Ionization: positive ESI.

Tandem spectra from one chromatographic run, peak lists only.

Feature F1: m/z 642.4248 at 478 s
# m/z,intensité
85.103,9
87.045,7
89.059,27
133.088,34
144.078,7
167.181,10
177.115,22
199.124,8
210.117,9
221.134,10
243.149,14
265.163,8
327.206,7
421.246,7
505.288,8
631.430,18
631.934,13
632.446,7
634.617,7
639.944,27
640.450,50
642.426,1000

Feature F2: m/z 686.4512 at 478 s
# m/z,intensité
89.062,23
95.090,7
102.070,7
127.148,7
133.087,26
133.975,9
177.113,25
221.137,17
252.121,10
293.109,7
341.342,11
353.283,7
398.249,7
425.320,8
568.083,7
642.922,8
675.971,7
676.464,11
680.943,7
683.970,79
684.474,40
686.452,1000

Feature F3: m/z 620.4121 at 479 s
# m/z,intensité
89.061,30
133.086,30
244.922,23
245.935,30
246.923,28
247.935,23
274.930,25
285.951,28
287.947,33
333.950,29
351.954,23
393.969,46
413.976,29
455.988,43
475.993,33
477.988,69
540.005,140
558.017,54
617.445,40
617.930,25
618.435,45
620.411,1000

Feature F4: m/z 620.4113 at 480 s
# m/z,intensité
89.060,17
133.085,28
177.109,22
245.937,29
246.921,22
289.941,21
290.926,17
311.944,16
331.954,18
351.960,16
393.966,29
475.994,21
477.990,32
540.007,53
541.007,18
558.015,27
609.921,21
610.421,16
617.443,16
617.930,34
618.438,34
620.411,1000

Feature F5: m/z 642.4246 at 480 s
# m/z,intensité
89.060,14
133.085,29
155.098,9
177.113,36
221.141,13
243.155,14
253.294,6
254.142,14
265.160,11
336.250,8
469.337,6
505.789,8
521.372,8
529.156,6
621.447,6
631.446,21
631.953,8
632.419,9
639.381,8
639.939,34
640.447,43
642.424,1000

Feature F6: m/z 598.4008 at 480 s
# m/z,intensité
89.061,31
99.118,8
133.083,34
144.074,9
146.091,12
166.090,10
177.114,39
199.122,22
203.130,9
221.137,24
254.143,12
265.163,9
276.153,14
341.345,9
461.258,9
472.795,9
587.402,9
587.902,12
588.499,10
595.912,40
596.425,32
598.398,1000

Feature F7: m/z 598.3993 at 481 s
# m/z,intensité
89.061,10
102.074,6
117.093,10
133.086,21
155.099,7
177.113,35
199.128,18
221.139,21
243.149,7
265.166,12
287.179,5
314.245,6
385.371,6
461.281,7
461.766,6
587.410,9
587.908,15
595.920,27
596.331,5
596.419,26
598.398,1000

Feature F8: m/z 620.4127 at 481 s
# m/z,intensité
89.058,23
232.924,21
243.941,26
245.937,35
246.921,21
269.938,19
274.934,21
287.947,32
290.927,29
309.946,20
329.958,17
331.952,31
393.968,41
413.982,24
415.967,32
475.995,55
477.985,38
540.007,75
558.014,34
609.419,34
618.430,40
620.411,1000

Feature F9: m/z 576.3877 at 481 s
# m/z,intensité
87.050,10
89.058,44
90.060,11
102.069,17
111.071,11
133.085,67
155.094,19
161.113,15
177.110,58
178.108,12
199.124,17
221.141,54
232.125,18
243.161,11
265.164,12
419.229,11
565.901,13
572.419,13
573.416,19
574.158,11
574.420,18
576.384,1000

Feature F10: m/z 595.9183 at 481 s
# m/z,intensité
89.059,923
102.067,355
117.091,273
133.089,552
155.100,246
177.116,623
188.107,240
217.109,229
221.136,295
243.155,344
254.139,202
276.158,202
292.230,284
311.299,558
312.298,262
320.175,213
341.345,415
587.413,492
587.907,366
588.405,229
588.915,301
595.912,1000

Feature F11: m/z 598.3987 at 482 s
# m/z,intensité
80.056,6
89.059,9
97.095,5
102.069,6
124.081,5
133.088,16
146.092,9
155.101,5
177.112,15
188.105,6
199.125,10
210.115,5
232.130,8
461.269,8
587.402,13
587.908,14
595.918,28
596.423,29
598.398,1000

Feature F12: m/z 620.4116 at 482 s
# m/z,intensité
125.990,26
225.933,28
243.942,24
245.937,39
246.922,33
247.934,27
287.954,36
289.942,46
290.925,27
329.956,26
331.954,41
351.959,41
373.966,30
393.972,51
413.976,29
455.986,33
475.993,33
477.991,69
540.009,163
558.014,102
617.934,51
620.413,1000

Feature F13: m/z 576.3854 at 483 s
# m/z,intensité
89.060,29
124.082,13
133.089,16
177.113,18
188.100,6
199.126,11
210.115,10
221.139,10
232.134,5
243.155,7
342.342,5
358.274,6
439.255,10
565.391,21
565.899,11
573.403,5
573.902,25
574.413,22
576.385,1000

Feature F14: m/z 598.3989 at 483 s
# m/z,intensité
89.062,21
102.067,7
111.121,9
124.081,8
133.082,16
134.093,6
141.174,6
177.115,10
199.126,15
210.118,11
221.139,9
232.128,9
243.151,10
276.155,8
281.223,6
303.241,6
461.760,7
587.899,15
588.415,15
595.914,15
596.410,15
598.397,1000

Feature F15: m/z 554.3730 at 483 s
# m/z,intensité
89.062,29
99.111,7
125.135,7
133.086,31
146.095,7
155.100,12
155.171,7
177.110,27
221.136,34
243.149,7
254.152,8
303.269,9
333.191,8
336.291,8
358.263,7
417.234,16
525.280,7
543.372,16
551.359,23
552.374,13
552.691,7
554.371,1000

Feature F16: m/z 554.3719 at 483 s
# m/z,intensité
89.060,19
102.069,7
131.072,8
133.086,35
155.099,20
177.108,21
188.105,8
199.128,7
221.139,5
292.236,5
314.740,6
417.242,7
543.388,13
543.883,17
551.901,15
552.396,11
554.372,1000

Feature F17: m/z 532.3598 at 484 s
# m/z,intensité
89.062,10
102.068,20
113.062,9
133.085,20
144.081,20
155.098,34
157.983,8
177.114,35
179.097,9
199.091,9
199.124,16
221.139,19
243.157,10
395.223,14
395.754,11
406.756,10
503.305,10
505.162,9
521.375,10
529.346,9
530.390,17
532.359,1000

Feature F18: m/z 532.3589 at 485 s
# m/z,intensité
85.102,14
89.062,29
107.069,9
124.081,14
131.031,7
133.084,19
177.111,17
188.103,10
197.116,7
199.122,7
221.138,11
254.137,9
265.163,11
298.157,7
330.189,7
395.216,10
395.732,9
404.252,7
521.359,11
521.871,9
530.355,8
532.358,1000

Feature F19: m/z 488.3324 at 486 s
# m/z,intensité
80.056,26
89.058,109
117.092,28
124.082,30
133.086,60
144.075,25
155.098,77
177.111,59
210.118,30
243.148,24
254.149,23
300.879,23
328.207,25
350.120,23
351.195,23
397.239,25
473.384,22
477.848,28
481.276,22
485.315,20
485.361,32
488.334,1000

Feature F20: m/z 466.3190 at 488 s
# m/z,intensité
89.061,43
100.123,57
133.064,47
133.086,62
134.075,31
177.114,113
184.887,41
241.195,37
253.120,37
298.972,35
300.057,43
313.777,62
339.147,41
394.277,33
396.923,35
417.056,33
425.177,62
449.374,39
459.278,31
463.319,43
466.320,1000

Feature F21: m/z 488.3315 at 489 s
# m/z,intensité
80.054,16
89.058,35
133.087,21
155.099,26
166.089,30
168.063,13
168.096,15
172.975,11
199.124,12
210.120,25
221.143,22
224.135,14
233.116,19
327.208,15
329.192,11
337.123,11
351.202,19
362.207,11
454.827,11
455.327,15
477.346,15
488.332,1000

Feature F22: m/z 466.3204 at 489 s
# m/z,intensité
82.943,48
89.057,48
99.117,47
128.152,33
155.101,45
159.012,32
166.092,55
171.091,43
177.110,67
199.125,68
269.883,35
319.791,28
334.186,27
391.010,42
457.266,27
463.313,38
464.454,60
466.319,1000

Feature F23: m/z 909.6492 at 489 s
# m/z,intensité
136.061,14
141.162,15
173.077,12
257.134,12
296.988,13
323.250,18
415.207,11
461.880,11
488.835,17
578.147,11
608.438,12
697.156,12
729.477,13
730.599,13
734.083,14
740.324,17
784.663,11
866.280,12
904.571,11
904.727,16
905.683,11
909.652,1000

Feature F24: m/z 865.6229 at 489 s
# m/z,intensité
101.097,8
173.076,14
202.039,9
203.023,8
209.120,8
255.990,9
295.120,11
319.023,7
388.958,8
393.301,21
413.266,9
416.962,9
420.883,9
455.183,8
479.342,8
725.293,11
749.623,9
849.884,9
861.597,9
861.694,8
863.612,14
865.623,1000

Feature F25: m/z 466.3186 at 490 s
# m/z,intensité
133.088,157
135.110,48
171.000,39
176.955,51
182.897,44
290.940,46
297.213,46
385.274,58
427.363,39
431.830,70
443.264,51
450.827,41
452.375,63
466.321,1000

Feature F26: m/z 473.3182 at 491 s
# m/z,intensité
127.079,57
171.012,51
199.125,42
239.118,48
249.068,388
250.069,135
251.054,46
305.130,465
305.294,55
306.130,121
310.831,55
334.984,69
340.208,42
361.195,1000
362.195,525
363.193,75
371.300,51
401.690,42
417.215,51
417.257,628
418.261,170
473.319,844

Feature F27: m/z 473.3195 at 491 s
# m/z,intensité
80.950,60
154.085,60
161.137,40
162.897,44
173.036,117
249.065,243
270.977,54
305.128,513
306.136,97
344.728,42
348.967,52
361.141,50
361.192,1000
362.198,352
363.203,115
364.198,40
395.355,58
402.801,38
417.261,525
417.388,42
418.254,125
473.319,823

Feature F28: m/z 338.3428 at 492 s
# m/z,intensité
83.088,25
95.090,61
99.080,41
109.104,30
114.091,55
121.099,82
125.133,26
135.118,25
163.147,29
164.147,45
170.161,33
197.192,36
218.874,27
226.214,56
254.249,77
283.278,30
297.297,37
303.295,30
312.167,29
321.319,103
322.315,82
338.343,1000

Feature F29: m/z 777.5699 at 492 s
# m/z,intensité
184.074,12
308.867,16
311.263,10
347.195,9
349.194,9
369.302,10
376.217,10
378.236,11
448.296,8
451.382,10
485.294,11
593.383,10
612.537,9
642.942,10
716.904,10
728.763,9
765.106,11
772.511,10
773.627,14
775.543,13
776.003,9
777.572,1000

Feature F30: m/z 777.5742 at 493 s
# m/z,intensité
142.080,15
179.120,13
181.120,9
222.951,16
279.205,10
342.756,11
348.794,9
451.390,10
466.916,10
470.212,15
477.334,8
480.767,10
524.285,9
631.068,8
733.542,10
750.708,11
774.416,12
774.613,9
775.000,18
775.534,10
775.771,9
777.568,1000

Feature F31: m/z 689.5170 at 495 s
# m/z,intensité
149.093,11
177.114,10
184.071,11
190.900,9
315.270,12
379.187,13
431.127,11
451.373,10
471.942,13
498.955,10
563.356,12
595.030,14
614.929,10
639.376,11
684.559,10
685.938,21
686.498,12
686.559,18
686.963,16
687.507,20
687.952,10
689.517,1000

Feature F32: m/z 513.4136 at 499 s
# m/z,intensité
117.087,40
135.008,42
162.898,30
167.986,27
190.900,35
217.100,50
253.184,38
284.824,47
289.859,35
300.811,28
302.826,27
312.143,37
325.124,38
344.919,43
346.894,45
347.978,47
439.705,37
483.810,48
513.416,1000

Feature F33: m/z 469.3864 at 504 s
# m/z,intensité
127.034,68
162.914,56
190.074,45
190.898,106
201.870,54
234.015,63
282.834,36
284.817,59
329.157,41
428.763,43
433.256,65
449.003,47
466.539,63
467.561,43
469.390,1000

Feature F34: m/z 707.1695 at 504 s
# m/z,intensité
125.100,55
127.078,50
197.090,62
207.068,42
225.043,92
239.145,52
279.221,38
299.061,33
300.060,52
356.085,35
362.025,62
367.794,35
373.102,48
411.366,40
444.291,67
446.125,43
447.089,40
447.126,35
522.357,37
595.173,45
704.534,42
707.167,1000

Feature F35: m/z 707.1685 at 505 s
# m/z,intensité
190.898,40
201.003,36
225.040,65
249.981,54
285.813,45
300.790,43
331.182,58
355.072,61
359.090,54
376.155,69
414.390,36
446.138,56
622.078,45
645.058,38
658.770,58
669.444,49
686.002,38
692.290,61
696.443,60
704.960,49
705.500,45
707.171,1000

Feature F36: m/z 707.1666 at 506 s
# m/z,intensité
148.067,38
167.055,41
187.100,36
267.982,51
268.060,38
300.073,33
315.111,33
330.276,45
355.076,36
358.090,39
371.146,30
447.136,32
505.091,47
534.253,35
565.171,30
572.764,41
615.459,33
626.337,42
663.433,30
694.635,30
704.659,39
707.169,1000

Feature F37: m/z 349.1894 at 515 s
# m/z,intensité
99.118,74
154.085,74
176.127,88
220.136,88
251.123,54
255.053,104
332.055,128
347.305,104
349.188,1000

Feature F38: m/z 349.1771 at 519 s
# m/z,intensité
176.995,524
222.882,286
252.130,270
263.169,302
289.146,302
297.112,429
303.208,317
330.297,317
347.169,1000

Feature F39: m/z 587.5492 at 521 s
# m/z,intensité
80.948,51
107.967,59
208.913,86
209.062,70
223.914,54
247.088,81
247.881,86
258.097,73
285.167,59
287.826,65
293.051,54
294.249,76
302.835,65
341.269,51
386.961,76
433.229,54
499.355,54
508.675,57
542.506,62
585.378,97
585.419,65
587.556,1000

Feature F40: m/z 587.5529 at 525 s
# m/z,intensité
80.950,78
101.057,44
190.902,47
198.085,83
221.106,83
237.171,83
249.148,83
250.865,47
283.014,47
284.816,56
309.956,64
423.359,50
426.345,56
505.680,47
546.913,47
587.548,1000

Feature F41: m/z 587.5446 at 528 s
# m/z,intensité
82.950,51
90.975,53
118.969,42
186.886,40
198.885,36
201.132,71
297.140,61
327.273,55
358.819,51
584.401,38
585.361,40
587.550,1000

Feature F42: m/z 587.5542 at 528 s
# m/z,intensité
80.950,1000
130.062,553
148.052,425
182.896,617
190.100,362
190.900,830
191.033,383
218.107,574
250.859,362
303.998,362
305.277,468
322.907,681
329.999,659
330.974,383
347.389,639
419.122,425
448.278,489
475.279,340
545.372,425
574.532,468
585.285,404
586.044,404

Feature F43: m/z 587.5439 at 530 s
# m/z,intensité
105.068,45
115.963,59
203.105,54
248.879,95
250.865,43
251.855,36
253.108,61
254.088,45
287.022,52
355.162,59
362.824,57
385.795,43
411.362,48
413.362,52
423.023,66
448.723,52
448.947,68
493.926,45
558.012,41
561.908,43
585.466,38
587.545,1000

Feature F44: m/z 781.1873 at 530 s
# m/z,intensité
117.067,60
162.902,41
167.062,48
182.876,36
209.072,40
217.107,45
223.060,36
267.155,55
284.816,63
297.091,38
300.085,43
301.063,48
352.786,53
356.067,68
357.052,41
373.100,58
431.103,40
445.126,71
447.106,38
521.146,45
616.847,40
781.185,1000

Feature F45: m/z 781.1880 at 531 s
# m/z,intensité
132.995,39
184.887,52
190.901,55
253.139,39
281.087,53
295.103,43
297.087,118
298.083,42
300.065,64
341.805,53
357.064,39
357.111,48
373.094,82
418.892,47
446.116,60
447.130,52
506.107,53
609.305,47
725.505,45
762.962,39
778.594,40
781.188,1000

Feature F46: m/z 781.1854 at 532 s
# m/z,intensité
190.905,82
223.065,210
225.046,86
226.996,86
283.037,116
284.821,116
301.078,86
324.802,101
342.768,97
352.795,90
355.070,105
372.097,191
376.931,94
393.297,90
404.960,94
417.217,86
447.106,90
473.297,131
481.266,90
605.051,90
745.200,82
781.190,1000

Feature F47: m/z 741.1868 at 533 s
# m/z,intensité
157.106,101
167.058,91
233.093,91
233.177,101
240.091,97
282.052,107
299.062,1000
300.066,159
355.072,266
360.035,107
363.190,88
369.188,88
404.909,104
415.037,153
415.107,88
429.080,179
431.101,88
447.109,130
503.109,484
504.109,295
656.396,110
737.285,94

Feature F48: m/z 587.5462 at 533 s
# m/z,intensité
80.950,65
147.001,76
177.018,86
181.059,83
191.901,62
237.965,110
261.178,86
284.808,90
285.020,65
288.073,59
352.799,62
363.063,86
370.967,86
387.840,59
424.727,72
458.221,72
475.131,79
515.652,79
552.995,128
585.348,76
585.470,117
587.554,1000

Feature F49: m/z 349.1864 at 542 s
# m/z,intensité
155.104,63
181.952,60
243.848,63
267.128,66
292.151,50
304.261,82
347.142,54
347.187,69
349.190,1000

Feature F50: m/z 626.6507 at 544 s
# m/z,intensité
183.952,36
185.947,36
190.902,496
208.915,45
219.125,45
226.958,35
243.947,45
246.917,57
247.934,62
287.945,62
291.121,44
329.966,50
333.945,32
393.976,47
411.981,75
477.001,61
479.023,34
541.066,39
622.033,44
622.973,57
623.030,1000
624.036,461

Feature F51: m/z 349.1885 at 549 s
# m/z,intensité
125.096,889
151.097,1000
181.951,814
259.149,926
280.954,703
306.185,851
347.195,703

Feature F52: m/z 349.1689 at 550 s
# m/z,intensité
128.148,337
275.161,302
347.010,465
347.168,1000
347.248,256

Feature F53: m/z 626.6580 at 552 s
# m/z,intensité
190.908,58
191.958,44
225.925,44
226.914,48
243.939,67
245.939,46
246.917,56
247.933,62
289.946,114
329.956,52
331.956,108
333.153,65
394.978,96
415.000,89
501.900,71
541.006,77
559.022,222
560.018,67
622.034,69
623.032,1000
624.032,405
625.026,123

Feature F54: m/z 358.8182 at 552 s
# m/z,intensité
95.087,200
99.047,292
123.116,246
145.060,154
155.067,177
173.135,185
190.903,1000
191.902,308
208.914,285
241.883,146
283.112,123
302.957,123
318.149,215
351.820,131
357.140,138
357.274,123

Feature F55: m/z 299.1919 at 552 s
# m/z,intensité
80.950,407
82.945,352
185.879,296
226.873,426
253.172,1000
283.151,352

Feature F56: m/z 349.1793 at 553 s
# m/z,intensité
283.025,69
347.173,101
349.181,1000

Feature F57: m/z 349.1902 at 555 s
# m/z,intensité
219.107,783
333.011,739
345.074,739
347.017,869
347.265,1000

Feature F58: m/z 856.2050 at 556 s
# m/z,intensité
168.058,71
173.080,86
175.135,130
190.901,160
228.040,71
281.184,96
295.184,71
301.065,86
323.006,74
324.193,93
333.172,80
356.828,99
357.077,102
361.021,151
372.107,102
374.108,120
460.376,93
519.697,93
528.679,86
552.665,74
850.552,86
856.214,1000

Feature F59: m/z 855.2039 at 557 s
# m/z,intensité
188.908,62
224.071,81
227.024,104
279.137,60
281.052,57
286.009,57
300.059,73
301.057,57
352.793,109
355.066,99
371.066,57
371.119,99
372.100,117
373.133,57
375.090,57
384.718,57
430.093,62
446.125,184
464.941,70
512.897,83
532.988,65
855.202,1000

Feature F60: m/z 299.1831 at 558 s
# m/z,intensité
86.107,54
183.981,50
184.882,70
245.198,50
254.187,54
279.234,41
279.256,38
283.180,74
295.907,41
297.243,63
299.186,1000
